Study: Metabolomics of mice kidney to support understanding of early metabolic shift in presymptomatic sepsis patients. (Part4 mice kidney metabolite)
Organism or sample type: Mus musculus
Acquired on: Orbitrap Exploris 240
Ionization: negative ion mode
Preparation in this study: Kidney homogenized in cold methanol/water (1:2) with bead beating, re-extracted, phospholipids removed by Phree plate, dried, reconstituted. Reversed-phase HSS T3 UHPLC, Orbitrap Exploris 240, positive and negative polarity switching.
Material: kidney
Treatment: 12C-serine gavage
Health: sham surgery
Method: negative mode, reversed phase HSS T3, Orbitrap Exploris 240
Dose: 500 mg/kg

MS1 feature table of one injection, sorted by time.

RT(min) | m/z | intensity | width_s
8.49 | 392.907 | 5.5e4 | 63
8.49 | 476.831 | 5.2e4 | 59
8.50 | 333.135 | 2.4e5 | 3
8.50 | 279.905 | 2.0e5 | 51
8.50 | 350.125 | 1.2e5 | 3
8.50 | 401.122 | 9.9e4 | 3
8.50 | 219.951 | 9.3e4 | 11
8.50 | 387.286 | 8.5e4 | 3
8.50 | 226.900 | 7.6e4 | 56
8.50 | 235.858 | 7.1e4 | 19
8.50 | 173.909 | 6.5e4 | 28
8.50 | 324.881 | 4.7e4 | 43
8.51 | 207.837 | 3.4e5 | 49
8.51 | 205.840 | 3.2e5 | 47
8.51 | 228.846 | 1.8e5 | 47
8.51 | 161.850 | 1.3e5 | 47
8.51 | 241.914 | 1.2e5 | 49
8.51 | 225.799 | 7.0e4 | 27
8.51 | 197.924 | 5.2e4 | 52
8.51 | 162.893 | 5.0e4 | 47
8.51 | 197.808 | 5.0e4 | 9
8.51 | 215.934 | 4.9e4 | 12
8.51 | 120.908 | 4.6e4 | 52
8.52 | 163.897 | 1.5e5 | 57
8.52 | 121.905 | 1.2e5 | 34
8.52 | 517.968 | 6.6e4 | 3
8.52 | 176.875 | 4.5e4 | 47
8.53 | 238.875 | 3.3e5 | 50
8.53 | 170.871 | 1.3e5 | 65
8.53 | 248.887 | 9.1e4 | 22
8.53 | 233.861 | 9.0e4 | 50
8.53 | 656.715 | 7.7e4 | 49
8.53 | 302.912 | 5.7e4 | 35
8.53 | 158.939 | 4.9e4 | 35
8.55 | 243.890 | 1.8e5 | 58
8.55 | 365.140 | 1.6e5 | 7
8.55 | 433.128 | 7.5e4 | 5
8.55 | 193.857 | 6.6e4 | 43
8.55 | 284.878 | 5.2e4 | 59
8.55 | 498.785 | 4.6e4 | 36
8.56 | 223.901 | 8.9e4 | 12
8.56 | 281.903 | 7.8e4 | 29
8.56 | 589.762 | 6.0e4 | 26
8.58 | 143.935 | 1.5e5 | 63
8.58 | 122.894 | 1.0e5 | 44
8.58 | 484.789 | 7.8e4 | 66
8.58 | 283.856 | 6.4e4 | 41
8.58 | 170.910 | 5.6e4 | 42
8.58 | 164.836 | 4.7e4 | 60
8.59 | 219.863 | 1.5e5 | 54
8.59 | 184.856 | 6.7e4 | 39
8.59 | 446.161 | 6.2e4 | 57
8.60 | 119.908 | 3.3e5 | 10
8.60 | 186.904 | 2.2e5 | 57
8.60 | 235.827 | 6.2e4 | 36
8.60 | 259.872 | 5.3e4 | 57
8.60 | 338.874 | 4.7e4 | 51
8.61 | 149.887 | 1.1e5 | 16
8.61 | 180.906 | 8.7e4 | 45
8.61 | 187.861 | 6.3e4 | 10
8.61 | 312.851 | 5.7e4 | 25
8.61 | 295.882 | 4.8e4 | 37
8.62 | 203.906 | 1.7e5 | 67
8.62 | 185.845 | 9.3e4 | 43
8.62 | 197.890 | 8.6e4 | 63
8.62 | 439.888 | 6.2e4 | 71
8.62 | 233.155 | 5.8e4 | 4
8.63 | 240.872 | 1.2e5 | 51
8.63 | 216.883 | 4.7e4 | 43
8.64 | 158.908 | 2.0e5 | 58
8.64 | 150.877 | 1.4e5 | 49
8.64 | 91.912 | 1.4e5 | 57
8.64 | 123.878 | 1.0e5 | 43
8.64 | 521.774 | 9.3e4 | 64
8.64 | 620.764 | 8.8e4 | 71
8.64 | 269.877 | 6.0e4 | 37
8.64 | 222.901 | 4.9e4 | 33
8.64 | 104.929 | 4.7e4 | 60
8.65 | 192.993 | 2.9e5 | 56
8.65 | 129.867 | 1.5e5 | 52
8.65 | 176.909 | 7.1e4 | 47
8.65 | 676.797 | 6.0e4 | 65
8.65 | 310.857 | 5.6e4 | 56
8.66 | 420.841 | 1.4e5 | 58
8.66 | 236.929 | 1.2e5 | 57
8.66 | 219.951 | 8.0e4 | 4
8.66 | 440.886 | 6.6e4 | 60
8.66 | 165.844 | 5.9e4 | 21
8.68 | 157.900 | 2.4e5 | 57
8.68 | 200.859 | 1.8e5 | 24
8.68 | 212.911 | 1.4e5 | 33
8.68 | 183.856 | 1.2e5 | 39
8.68 | 83.931 | 8.3e4 | 29
8.68 | 201.867 | 7.0e4 | 41
8.68 | 142.929 | 6.9e4 | 16
8.68 | 312.836 | 6.8e4 | 47
8.68 | 228.908 | 6.4e4 | 49
8.68 | 165.894 | 5.6e4 | 33
8.69 | 289.934 | 2.2e5 | 58
8.69 | 159.897 | 1.4e5 | 55
8.69 | 230.843 | 1.2e5 | 43
8.69 | 448.132 | 8.5e4 | 3
8.69 | 147.947 | 7.6e4 | 51
8.69 | 199.851 | 6.6e4 | 43
8.69 | 397.138 | 6.3e4 | 24
8.69 | 191.860 | 6.0e4 | 43
8.69 | 190.934 | 5.7e4 | 55
8.69 | 346.863 | 5.0e4 | 38
8.70 | 313.239 | 2.6e5 | 3
8.70 | 213.873 | 1.0e5 | 29
8.70 | 458.161 | 7.4e4 | 3
8.70 | 209.923 | 5.9e4 | 40
8.70 | 465.787 | 5.7e4 | 27
8.70 | 556.816 | 4.6e4 | 11
8.70 | 436.132 | 4.5e4 | 55
8.71 | 209.834 | 1.0e5 | 52
8.71 | 349.836 | 8.7e4 | 56
8.71 | 526.850 | 6.0e4 | 7
8.71 | 143.914 | 5.6e4 | 43
8.71 | 554.719 | 4.8e4 | 4
8.71 | 163.978 | 4.5e4 | 46
8.72 | 226.892 | 1.7e5 | 49
8.72 | 178.978 | 1.3e5 | 61
8.72 | 443.831 | 1.2e5 | 64
8.73 | 133.907 | 1.4e5 | 55
8.73 | 404.846 | 1.1e5 | 71
8.73 | 247.902 | 9.0e4 | 41
8.73 | 446.906 | 6.7e4 | 13
8.73 | 205.883 | 5.7e4 | 43
8.73 | 136.902 | 5.6e4 | 49
8.73 | 556.764 | 5.3e4 | 63
8.73 | 175.962 | 4.9e4 | 6
8.73 | 593.795 | 4.8e4 | 52
8.74 | 388.874 | 1.3e5 | 63
8.74 | 223.902 | 1.0e5 | 3
8.74 | 216.864 | 9.4e4 | 45
8.75 | 119.908 | 2.4e5 | 3
8.75 | 310.931 | 1.1e5 | 64
8.75 | 293.885 | 1.1e5 | 46
8.75 | 511.793 | 6.6e4 | 59
8.75 | 375.843 | 5.9e4 | 55
8.75 | 207.931 | 5.0e4 | 49
8.76 | 219.951 | 8.4e4 | 5
8.76 | 533.774 | 8.0e4 | 70
8.76 | 146.966 | 6.7e4 | 25
8.77 | 388.155 | 1.5e5 | 3
8.77 | 525.808 | 6.5e4 | 56
8.77 | 511.828 | 6.1e4 | 23
8.77 | 86.947 | 5.2e4 | 59
8.78 | 548.196 | 3.1e5 | 2
8.78 | 197.963 | 1.3e5 | 12
8.78 | 376.891 | 1.1e5 | 12
8.78 | 92.920 | 8.1e4 | 2
8.78 | 84.991 | 7.1e4 | 8
8.80 | 403.953 | 1.6e5 | 8
8.80 | 647.205 | 1.3e5 | 5
8.80 | 692.204 | 1.1e5 | 5
8.80 | 131.944 | 8.2e4 | 6
8.80 | 569.306 | 7.9e4 | 4
8.80 | 737.149 | 6.3e4 | 3
8.81 | 421.226 | 3.2e5 | 5
8.81 | 494.228 | 2.9e5 | 3
8.81 | 913.587 | 2.8e5 | 5
8.81 | 132.868 | 2.8e5 | 5
8.81 | 598.240 | 2.6e5 | 3
8.81 | 553.211 | 2.4e5 | 5
8.81 | 530.205 | 2.3e5 | 3
8.81 | 523.289 | 1.9e5 | 3
8.81 | 110.976 | 1.8e5 | 5
8.81 | 709.466 | 1.8e5 | 3
8.81 | 203.087 | 1.8e5 | 3
8.81 | 620.222 | 1.7e5 | 5
8.81 | 822.611 | 1.6e5 | 3
8.81 | 265.148 | 1.4e5 | 5
8.81 | 703.166 | 1.2e5 | 4
8.81 | 185.947 | 1.0e5 | 5
8.81 | 574.144 | 9.3e4 | 5
8.81 | 93.957 | 8.7e4 | 3
8.81 | 203.074 | 8.0e4 | 5
8.81 | 509.236 | 7.7e4 | 3
8.81 | 611.155 | 7.6e4 | 4
8.81 | 593.273 | 7.2e4 | 4
8.81 | 633.226 | 6.9e4 | 5
8.81 | 615.194 | 5.9e4 | 4
8.81 | 297.925 | 4.7e4 | 39
8.82 | 496.284 | 2.7e5 | 3
8.82 | 565.239 | 2.2e5 | 5
8.82 | 91.626 | 2.1e5 | 3
8.82 | 232.931 | 2.1e5 | 10
8.82 | 737.497 | 2.0e5 | 3
8.82 | 455.187 | 1.8e5 | 4
8.82 | 469.264 | 1.5e5 | 5
8.82 | 501.202 | 1.4e5 | 4
8.82 | 948.483 | 1.2e5 | 3
8.82 | 572.147 | 9.6e4 | 4
8.82 | 677.461 | 9.4e4 | 3
8.82 | 555.239 | 9.3e4 | 4
8.82 | 102.827 | 9.1e4 | 3
8.82 | 950.481 | 9.0e4 | 3
8.82 | 557.197 | 8.3e4 | 4
8.82 | 555.196 | 7.0e4 | 4
8.82 | 293.178 | 6.1e4 | 5
8.82 | 945.524 | 5.7e4 | 3
8.82 | 186.934 | 5.6e4 | 7
8.82 | 248.922 | 4.9e4 | 16
8.82 | 380.922 | 4.5e4 | 35
8.83 | 693.210 | 2.3e5 | 5
8.83 | 134.865 | 2.1e5 | 9
8.83 | 624.216 | 1.8e5 | 5
8.83 | 527.275 | 1.4e5 | 5
8.83 | 761.197 | 1.3e5 | 5
8.83 | 677.239 | 9.2e4 | 5
8.83 | 715.200 | 9.2e4 | 5
8.83 | 136.863 | 7.7e4 | 7
8.83 | 495.266 | 7.7e4 | 4
8.83 | 705.166 | 5.8e4 | 4
8.83 | 628.228 | 5.1e4 | 3
8.84 | 615.268 | 2.6e5 | 6
8.84 | 394.152 | 2.2e5 | 3
8.84 | 559.176 | 2.2e5 | 6
8.84 | 445.149 | 2.1e5 | 2
8.84 | 609.251 | 2.1e5 | 5
8.84 | 377.162 | 1.5e5 | 3
8.84 | 188.942 | 1.4e5 | 7
8.84 | 725.149 | 1.4e5 | 5
8.84 | 393.250 | 1.1e5 | 3
8.84 | 793.135 | 9.1e4 | 5
8.85 | 255.929 | 1.5e5 | 9
8.85 | 569.206 | 1.4e5 | 3
8.85 | 390.907 | 8.7e4 | 8
8.85 | 385.163 | 8.7e4 | 3
8.85 | 300.920 | 8.6e4 | 12
8.85 | 355.158 | 4.9e4 | 8
8.86 | 119.908 | 2.9e5 | 4
8.86 | 436.132 | 1.2e5 | 3
8.86 | 171.947 | 9.6e4 | 12
8.86 | 131.935 | 4.9e4 | 32
8.88 | 411.881 | 4.6e4 | 5
8.91 | 92.920 | 5.7e4 | 7
8.93 | 237.873 | 6.2e4 | 13
8.93 | 661.062 | 6.0e4 | 6
8.93 | 283.856 | 5.7e4 | 13
8.93 | 269.877 | 5.3e4 | 21
8.93 | 271.874 | 4.7e4 | 10
8.94 | 544.997 | 1.9e5 | 3
8.94 | 241.914 | 1.4e5 | 16
8.94 | 530.024 | 1.1e5 | 3
8.94 | 513.959 | 1.1e5 | 3
8.94 | 600.007 | 1.1e5 | 3
8.94 | 447.144 | 1.0e5 | 7
8.94 | 511.963 | 8.8e4 | 3
8.94 | 223.899 | 7.8e4 | 4
8.94 | 518.040 | 7.3e4 | 3
8.94 | 229.862 | 6.5e4 | 16
8.94 | 515.131 | 6.3e4 | 5
8.94 | 546.995 | 5.1e4 | 4
8.94 | 201.859 | 4.7e4 | 9
8.95 | 230.843 | 1.3e5 | 12
8.95 | 457.099 | 9.8e4 | 7
8.95 | 525.087 | 9.1e4 | 6
8.95 | 593.074 | 5.9e4 | 10
8.96 | 379.156 | 2.8e5 | 7
8.96 | 171.879 | 4.8e4 | 12
8.97 | 396.146 | 8.8e4 | 7
8.97 | 511.828 | 5.6e4 | 22
8.97 | 312.851 | 5.0e4 | 22
9.00 | 256.868 | 4.8e4 | 14
9.00 | 293.179 | 4.8e4 | 7
9.01 | 462.878 | 7.2e4 | 10
9.01 | 197.902 | 4.7e4 | 14
9.01 | 393.894 | 4.6e4 | 67
9.04 | 421.188 | 7.5e4 | 3
9.04 | 426.829 | 4.5e4 | 20
9.05 | 489.174 | 5.8e4 | 3
9.05 | 402.867 | 5.1e4 | 168
9.06 | 408.101 | 1.8e5 | 4
9.06 | 418.130 | 1.2e5 | 4
9.06 | 398.072 | 1.2e5 | 3
9.06 | 400.069 | 7.3e4 | 3
9.06 | 410.098 | 6.4e4 | 3
9.07 | 482.138 | 9.8e4 | 5
9.07 | 195.874 | 5.4e4 | 216
9.07 | 463.151 | 4.9e4 | 3
9.07 | 101.981 | 4.8e4 | 36
9.08 | 550.126 | 7.9e4 | 4
9.08 | 508.086 | 7.0e4 | 3
9.08 | 383.220 | 6.8e4 | 5
9.08 | 455.188 | 5.9e4 | 11
9.08 | 510.083 | 4.9e4 | 3
9.08 | 582.136 | 4.6e4 | 3
9.09 | 495.115 | 2.7e5 | 4
9.09 | 459.138 | 1.9e5 | 5
9.09 | 514.148 | 1.6e5 | 4
9.09 | 434.137 | 5.6e4 | 3
9.09 | 201.859 | 5.0e4 | 5
9.09 | 444.166 | 5.0e4 | 3
9.13 | 443.332 | 3.1e5 | 3
9.13 | 532.220 | 1.5e5 | 3
9.13 | 304.908 | 8.9e4 | 36
9.13 | 522.192 | 8.5e4 | 3
9.13 | 257.919 | 4.6e4 | 20
9.15 | 542.249 | 1.4e5 | 4
9.16 | 557.201 | 1.2e5 | 3
9.17 | 489.214 | 1.7e5 | 4
9.17 | 506.205 | 8.6e4 | 4
9.17 | 465.214 | 4.5e4 | 3
9.18 | 416.150 | 5.1e4 | 7
9.19 | 411.881 | 5.9e4 | 22
9.19 | 554.719 | 4.5e4 | 92
9.20 | 152.978 | 4.7e4 | 24
9.21 | 271.228 | 5.3e4 | 9
9.21 | 98.907 | 4.6e4 | 21
9.22 | 458.862 | 5.1e4 | 33
9.25 | 480.103 | 7.3e4 | 3
9.27 | 408.101 | 3.2e5 | 4
9.27 | 421.079 | 1.4e5 | 3
9.27 | 418.130 | 1.3e5 | 4
9.27 | 373.204 | 1.2e5 | 4
9.27 | 510.133 | 9.9e4 | 5
9.27 | 431.107 | 9.3e4 | 3
9.27 | 555.408 | 8.5e4 | 2
9.27 | 520.161 | 7.9e4 | 5
9.27 | 102.942 | 5.3e4 | 28
9.28 | 430.130 | 1.1e5 | 4
9.28 | 709.990 | 9.2e4 | 5
9.28 | 374.132 | 4.6e4 | 45
9.29 | 292.869 | 5.1e4 | 30
9.30 | 250.145 | 7.6e4 | 3
9.32 | 371.291 | 7.1e4 | 3
9.33 | 222.950 | 8.4e4 | 22
9.36 | 470.838 | 5.5e4 | 97
9.36 | 686.751 | 5.2e4 | 32
9.39 | 452.923 | 5.7e4 | 43
9.40 | 361.167 | 7.7e4 | 3
9.40 | 378.157 | 5.7e4 | 3
9.41 | 529.306 | 2.9e5 | 4
9.41 | 544.269 | 1.1e5 | 4
9.41 | 471.115 | 1.0e5 | 6
9.41 | 175.962 | 6.4e4 | 20
9.41 | 794.084 | 5.1e4 | 12
9.41 | 457.298 | 4.7e4 | 10
9.42 | 393.172 | 3.3e5 | 7
9.42 | 502.224 | 1.4e5 | 11
9.42 | 539.102 | 1.0e5 | 5
9.42 | 529.147 | 9.7e4 | 3
9.42 | 410.162 | 8.5e4 | 7
9.42 | 675.077 | 6.5e4 | 7
9.42 | 515.201 | 6.4e4 | 12
9.42 | 235.858 | 6.3e4 | 30
9.42 | 607.090 | 5.7e4 | 7
9.43 | 492.195 | 3.0e5 | 9
9.43 | 116.929 | 2.5e5 | 58
9.43 | 461.159 | 1.4e5 | 7
9.43 | 520.140 | 6.3e4 | 8
9.43 | 564.197 | 6.0e4 | 11
9.43 | 297.864 | 4.7e4 | 6
9.44 | 505.172 | 1.4e5 | 9
9.44 | 518.143 | 7.6e4 | 7
9.46 | 494.192 | 9.3e4 | 9
9.47 | 573.332 | 2.0e5 | 3
9.47 | 212.882 | 4.7e4 | 49
9.49 | 223.902 | 1.1e5 | 43
9.50 | 115.957 | 5.8e4 | 62
9.50 | 554.168 | 4.6e4 | 10
9.51 | 219.845 | 4.7e4 | 101
9.53 | 617.358 | 1.2e5 | 4
9.56 | 666.060 | 6.2e4 | 13
9.57 | 219.951 | 1.2e5 | 51
9.57 | 661.384 | 6.2e4 | 3
9.60 | 223.901 | 1.0e5 | 6
9.63 | 133.907 | 1.5e5 | 62
9.64 | 304.915 | 4.7e4 | 6
9.67 | 511.828 | 5.3e4 | 20
9.72 | 223.901 | 1.1e5 | 9
9.73 | 544.819 | 4.6e4 | 27
9.76 | 120.908 | 5.8e4 | 17
9.77 | 426.829 | 4.9e4 | 45
9.77 | 425.170 | 4.7e4 | 39
9.83 | 219.951 | 1.2e5 | 51
9.83 | 223.901 | 1.1e5 | 10
9.87 | 384.935 | 7.1e4 | 59
9.88 | 223.901 | 1.3e5 | 13
9.89 | 622.761 | 4.7e4 | 23
9.95 | 462.878 | 9.3e4 | 107
9.96 | 209.919 | 4.9e4 | 18
9.97 | 304.915 | 5.2e4 | 11
9.97 | 220.896 | 4.7e4 | 97
9.99 | 596.010 | 2.9e5 | 4
9.99 | 619.016 | 8.4e4 | 3
9.99 | 475.175 | 6.6e4 | 7
10.01 | 407.187 | 1.4e5 | 7
10.01 | 524.279 | 6.0e4 | 3
10.02 | 588.331 | 3.3e5 | 4
10.02 | 424.178 | 4.9e4 | 5
10.04 | 318.070 | 1.1e5 | 4
10.04 | 390.098 | 7.2e4 | 3
10.04 | 624.755 | 4.9e4 | 31
10.06 | 500.279 | 1.9e5 | 4
10.06 | 341.076 | 1.6e5 | 4
10.06 | 299.096 | 1.2e5 | 3
